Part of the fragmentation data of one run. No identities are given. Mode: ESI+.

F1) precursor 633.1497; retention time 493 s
223.0658 / 162
225.0515 / 113
287.0046 / 100
299.0651 / 123
300.0629 / 109
301.0573 / 106
355.0713 / 106
357.0699 / 159
361.0267 / 92
633.1481 / 1000

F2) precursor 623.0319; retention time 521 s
331.9534 / 138
393.9698 / 257
413.9761 / 158
415.9739 / 181
455.9872 / 199
475.9942 / 260
477.9903 / 392
540.0048 / 1000
558.0160 / 345
623.0323 / 887

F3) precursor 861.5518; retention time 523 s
163.1131 / 115
219.1758 / 135
415.1751 / 1000
416.1763 / 233
471.2360 / 705
472.2383 / 259
527.2997 / 576
528.3011 / 250
563.2288 / 125
619.2875 / 167

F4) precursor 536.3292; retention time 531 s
147.1198 / 71
253.0441 / 792
254.0455 / 101
282.2800 / 144
309.1051 / 1000
310.1080 / 125
327.1146 / 82
365.1679 / 886
366.1712 / 265
421.2288 / 121

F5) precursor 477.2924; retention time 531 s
147.1185 / 83
177.0163 / 22
253.0423 / 1000
254.0446 / 71
271.0485 / 56
309.1028 / 337
310.1122 / 61
327.1201 / 22
365.1708 / 187
366.1812 / 37

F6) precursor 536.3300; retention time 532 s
147.1183 / 63
253.0423 / 1000
254.0490 / 94
271.0529 / 82
282.2774 / 149
309.1038 / 784
310.1103 / 168
365.1669 / 668
366.1712 / 183
421.2266 / 96

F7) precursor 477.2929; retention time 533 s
147.1170 / 122
253.0427 / 1000
254.0465 / 155
271.0544 / 68
309.1057 / 470
310.1137 / 79
327.1128 / 44
365.1686 / 200
366.1741 / 35
475.3029 / 36

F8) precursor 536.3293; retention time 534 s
253.0435 / 945
254.0424 / 185
281.2915 / 114
282.2787 / 502
299.3087 / 129
309.1061 / 1000
310.1088 / 151
365.1683 / 745
366.1751 / 254
421.2320 / 123

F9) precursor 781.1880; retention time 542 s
223.0626 / 148
225.0594 / 132
299.0603 / 313
300.0590 / 141
301.0560 / 159
355.0711 / 304
356.0689 / 185
357.0662 / 333
359.0223 / 173
781.1910 / 1000

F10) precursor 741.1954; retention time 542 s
167.0562 / 423
225.0417 / 185
239.0938 / 287
281.0511 / 242
299.0608 / 1000
300.0629 / 374
344.9776 / 218
355.0685 / 179
359.0276 / 685
415.0354 / 199

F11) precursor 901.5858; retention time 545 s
139.1122 / 42
208.8890 / 39
299.2596 / 77
300.2569 / 40
469.3211 / 35
631.3307 / 61
645.3485 / 119
646.3537 / 99
659.3636 / 34
901.5892 / 1000

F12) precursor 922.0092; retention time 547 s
99.0772 / 59
146.9137 / 64
190.9045 / 146
228.0749 / 54
302.8209 / 54
319.2688 / 60
405.3157 / 61
486.2228 / 62
530.4639 / 55
922.0192 / 1000

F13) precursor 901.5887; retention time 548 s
151.1503 / 37
213.1165 / 47
357.3357 / 40
357.9937 / 36
365.1010 / 54
563.4437 / 38
645.3513 / 151
659.3592 / 72
660.3669 / 74
901.5855 / 1000

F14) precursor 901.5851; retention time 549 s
190.8985 / 44
251.0681 / 46
299.2542 / 46
313.2679 / 53
314.2811 / 98
350.2368 / 44
441.2032 / 46
645.3375 / 167
646.3413 / 119
901.5865 / 1000

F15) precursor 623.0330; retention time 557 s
393.9706 / 236
413.9755 / 149
415.9697 / 170
455.9882 / 196
475.9904 / 278
477.9893 / 381
540.0065 / 1000
541.0114 / 148
558.0147 / 275
623.0316 / 821

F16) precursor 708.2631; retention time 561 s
433.1279 / 131
651.2047 / 135
653.2426 / 98
667.1844 / 103
667.2415 / 1000
668.2413 / 347
669.2380 / 541
670.2393 / 192
671.2253 / 181
685.2416 / 140

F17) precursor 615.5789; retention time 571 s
123.0826 / 59
187.1484 / 57
191.0701 / 100
193.0813 / 56
209.0747 / 60
279.0876 / 66
328.1404 / 56
421.1862 / 57
447.2456 / 60
615.5747 / 1000

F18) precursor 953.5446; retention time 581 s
163.1127 / 339
415.1816 / 329
563.2277 / 1000
564.2297 / 449
619.2874 / 641
620.2960 / 299
675.3491 / 369
676.3536 / 247
731.4222 / 303
732.4124 / 190

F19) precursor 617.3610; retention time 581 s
163.1135 / 267
219.1722 / 1000
220.1781 / 255
259.1699 / 368
336.1203 / 335
338.1155 / 198
354.1427 / 210
558.0135 / 211
615.5275 / 204
615.5788 / 300

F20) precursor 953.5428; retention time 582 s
163.1105 / 157
205.1231 / 257
563.2261 / 1000
564.2309 / 505
619.2913 / 584
620.2914 / 178
675.3423 / 537
676.3459 / 201
731.4106 / 320
732.4234 / 258

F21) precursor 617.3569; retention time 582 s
126.0300 / 68
219.1765 / 294
223.1258 / 74
259.1704 / 167
337.1248 / 84
338.1140 / 110
353.9484 / 70
539.9973 / 173
615.4689 / 89
615.5844 / 1000

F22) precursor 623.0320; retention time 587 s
393.9722 / 300
413.9758 / 212
415.9718 / 157
455.9884 / 201
475.9944 / 281
477.9870 / 298
540.0045 / 1000
541.0018 / 144
558.0182 / 323
623.0313 / 795

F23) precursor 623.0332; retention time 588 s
331.9546 / 242
393.9698 / 327
415.9711 / 151
455.9874 / 202
475.9937 / 271
477.9893 / 440
540.0089 / 1000
541.0027 / 178
558.0150 / 429
623.0307 / 986

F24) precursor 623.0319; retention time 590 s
351.9579 / 145
393.9720 / 289
413.9789 / 190
415.9707 / 173
455.9828 / 261
475.9935 / 304
477.9873 / 451
540.0070 / 981
558.0151 / 393
623.0331 / 1000

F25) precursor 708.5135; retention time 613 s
439.2048 / 226
495.2627 / 1000
496.2652 / 215
551.3298 / 953
552.3312 / 340
607.3937 / 813
608.3918 / 365
609.4066 / 130
663.4564 / 431
664.4559 / 250

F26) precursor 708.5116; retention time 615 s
439.2036 / 194
495.2651 / 1000
496.2686 / 310
551.3281 / 994
552.3318 / 384
607.3904 / 777
608.3944 / 303
609.3990 / 67
663.4536 / 439
664.4577 / 222

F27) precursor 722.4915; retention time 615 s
439.2000 / 64
495.2652 / 412
496.2690 / 124
551.3293 / 417
552.3323 / 132
607.3906 / 294
608.3948 / 94
663.4539 / 120
685.4360 / 1000
686.4370 / 66

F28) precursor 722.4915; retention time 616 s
439.2041 / 90
495.2656 / 413
496.2683 / 99
551.3288 / 354
552.3329 / 110
607.3925 / 249
608.3929 / 110
663.4514 / 122
664.4564 / 52
685.4356 / 1000

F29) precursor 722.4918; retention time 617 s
439.2032 / 90
495.2659 / 369
496.2684 / 125
551.3289 / 319
552.3294 / 117
553.3405 / 34
607.3894 / 205
608.3935 / 76
663.4561 / 80
685.4343 / 1000

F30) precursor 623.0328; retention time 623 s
204.9741 / 176
351.9556 / 190
393.9774 / 219
413.9764 / 195
455.9876 / 353
475.9936 / 387
477.9885 / 712
540.0034 / 973
558.0240 / 221
623.0289 / 1000

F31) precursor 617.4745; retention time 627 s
107.9708 / 34
132.9897 / 42
162.0160 / 35
291.0191 / 34
303.0831 / 37
559.4019 / 40
559.5168 / 1000
560.5217 / 361
561.5192 / 80
615.5711 / 76

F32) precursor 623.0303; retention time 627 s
331.9550 / 251
393.9662 / 177
455.9808 / 169
457.9870 / 148
475.9916 / 243
477.9944 / 189
540.0055 / 979
558.0115 / 299
559.5079 / 145
623.0371 / 1000

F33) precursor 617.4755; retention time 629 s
209.0735 / 62
249.0741 / 67
269.9312 / 73
279.0939 / 70
353.1508 / 53
413.9745 / 61
455.9788 / 71
559.5165 / 1000
560.5186 / 299
615.5851 / 170

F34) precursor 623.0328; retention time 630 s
289.9461 / 213
393.9726 / 212
415.9813 / 223
455.9813 / 203
475.9940 / 275
477.9890 / 237
540.0108 / 969
541.0075 / 206
558.0128 / 200
623.0351 / 1000

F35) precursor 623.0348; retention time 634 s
311.9460 / 195
351.9668 / 233
393.9651 / 313
415.9714 / 184
455.9874 / 220
475.9923 / 257
477.9893 / 500
540.0050 / 1000
558.0042 / 351
623.0346 / 652

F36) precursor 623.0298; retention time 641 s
311.2951 / 213
351.9486 / 218
393.9721 / 308
415.9670 / 271
475.9975 / 282
477.9889 / 352
540.0040 / 1000
541.0103 / 371
558.0203 / 308
623.0318 / 814

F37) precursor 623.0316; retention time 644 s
331.9500 / 280
351.9595 / 410
393.9723 / 526
413.9784 / 289
455.9867 / 538
477.9927 / 512
540.0090 / 1000
558.0246 / 327
559.0346 / 234
623.0334 / 733

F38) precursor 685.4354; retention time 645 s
124.0899 / 53
158.9508 / 59
159.0483 / 55
239.0946 / 60
263.2039 / 53
295.1388 / 58
323.1565 / 78
347.1132 / 48
431.1088 / 67
685.4300 / 1000

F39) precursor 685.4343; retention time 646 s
176.0665 / 89
189.0469 / 92
237.0755 / 73
251.1218 / 70
381.1097 / 85
381.1581 / 71
416.2193 / 89
549.0640 / 72
569.5111 / 72
685.4382 / 1000

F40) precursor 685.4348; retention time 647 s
181.0811 / 94
213.1241 / 77
216.9238 / 85
226.9555 / 88
255.1275 / 78
337.1529 / 68
351.2415 / 75
381.0145 / 85
560.5216 / 67
685.4292 / 1000

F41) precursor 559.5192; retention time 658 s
175.0349 / 51
188.0356 / 51
205.0381 / 79
209.0805 / 64
223.0979 / 56
230.0018 / 49
291.1201 / 50
323.1974 / 51
427.2227 / 72
559.5134 / 1000

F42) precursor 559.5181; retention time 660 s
156.9673 / 44
158.9653 / 56
163.0676 / 69
209.0782 / 46
237.0757 / 56
259.1201 / 52
271.1447 / 46
293.1761 / 53
395.2205 / 48
559.5162 / 1000

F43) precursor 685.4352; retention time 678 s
95.0874 / 66
175.0325 / 111
213.0124 / 66
253.1097 / 70
280.9943 / 104
283.1150 / 77
283.2850 / 64
423.1368 / 72
614.8505 / 67
685.4351 / 1000

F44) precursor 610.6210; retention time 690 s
209.0796 / 136
281.2935 / 254
282.2799 / 1000
283.2804 / 176
284.2850 / 104
299.3019 / 386
309.3198 / 149
310.3081 / 942
311.3150 / 208
327.3363 / 426

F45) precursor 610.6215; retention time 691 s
281.2946 / 164
282.2788 / 834
283.2773 / 200
299.3093 / 312
300.3067 / 103
309.3316 / 103
310.3098 / 1000
311.3152 / 179
327.3329 / 311
565.5624 / 116

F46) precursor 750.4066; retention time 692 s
123.0465 / 33
693.3390 / 27
695.3641 / 39
709.2344 / 28
709.3783 / 1000
710.3850 / 518
711.3807 / 482
712.3834 / 131
712.4430 / 27
713.3834 / 51

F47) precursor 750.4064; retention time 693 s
123.0436 / 20
693.3541 / 34
695.3589 / 24
709.3820 / 1000
710.3851 / 384
711.3802 / 421
712.3848 / 136
713.3783 / 24

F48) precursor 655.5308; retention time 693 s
134.9921 / 86
149.0149 / 105
181.0843 / 137
215.0265 / 91
222.9745 / 84
226.9486 / 101
253.1081 / 84
587.5477 / 1000
588.5501 / 286
589.5701 / 86

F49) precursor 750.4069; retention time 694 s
693.3464 / 48
695.3509 / 24
709.2401 / 21
709.3812 / 1000
710.3848 / 452
711.3785 / 568
712.3854 / 187
713.3976 / 32

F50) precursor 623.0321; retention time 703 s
132.9871 / 270
175.0396 / 267
179.0665 / 319
226.9517 / 618
237.1113 / 418
303.0884 / 362
308.9481 / 319
477.9908 / 656
539.9995 / 684
623.0300 / 1000

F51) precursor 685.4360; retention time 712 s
123.0500 / 70
137.0610 / 61
179.0695 / 73
204.0731 / 71
236.9894 / 64
291.0658 / 69
302.0733 / 75
323.1351 / 65
375.7995 / 62
685.4359 / 1000

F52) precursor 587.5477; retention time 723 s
107.9739 / 56
120.9900 / 50
140.0720 / 50
173.0220 / 59
197.0240 / 52
205.0567 / 59
301.1434 / 86
311.1509 / 78
335.1450 / 53
587.5435 / 1000

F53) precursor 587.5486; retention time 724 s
123.0429 / 130
132.9928 / 56
176.0681 / 103
201.0100 / 62
226.9550 / 118
287.1645 / 59
434.1407 / 61
461.1200 / 76
585.5028 / 79
587.5440 / 1000

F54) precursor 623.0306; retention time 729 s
331.9539 / 149
393.9706 / 314
413.9867 / 127
455.9828 / 269
475.9999 / 173
477.9931 / 404
540.0046 / 857
541.0063 / 170
558.0187 / 325
623.0341 / 1000

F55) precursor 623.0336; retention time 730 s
331.9540 / 203
393.9693 / 274
413.9830 / 138
415.9695 / 209
455.9919 / 180
475.9950 / 198
477.9933 / 303
540.0066 / 937
558.0210 / 326
623.0319 / 1000

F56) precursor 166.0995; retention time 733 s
107.0585 / 103
109.0788 / 80
120.0828 / 92
123.0473 / 73
123.0923 / 97
124.0877 / 1000
125.0863 / 181
148.0879 / 139
164.1198 / 82
164.1485 / 82

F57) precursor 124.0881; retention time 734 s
105.0659 / 21
106.0666 / 78
107.0621 / 192
108.0681 / 73
111.0828 / 29
120.0825 / 23
121.0843 / 30
122.0983 / 59
124.0882 / 1000

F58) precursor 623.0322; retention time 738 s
393.9686 / 302
413.9810 / 151
415.9716 / 172
455.9873 / 184
475.9919 / 230
477.9899 / 478
540.0066 / 1000
541.0098 / 154
558.0176 / 412
623.0351 / 983

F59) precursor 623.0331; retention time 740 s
331.9527 / 135
393.9702 / 215
413.9763 / 148
415.9721 / 198
455.9887 / 273
475.9919 / 214
477.9891 / 447
540.0065 / 1000
558.0176 / 278
623.0312 / 873

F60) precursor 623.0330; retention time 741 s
331.9542 / 163
393.9710 / 227
413.9765 / 168
415.9734 / 149
455.9872 / 233
475.9938 / 268
477.9902 / 344
540.0058 / 1000
558.0165 / 354
623.0315 / 853

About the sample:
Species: Bacillus subtilis
Mass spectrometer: maXis
Genotype: morphotype ML
Strain: EA-CB0015
Study: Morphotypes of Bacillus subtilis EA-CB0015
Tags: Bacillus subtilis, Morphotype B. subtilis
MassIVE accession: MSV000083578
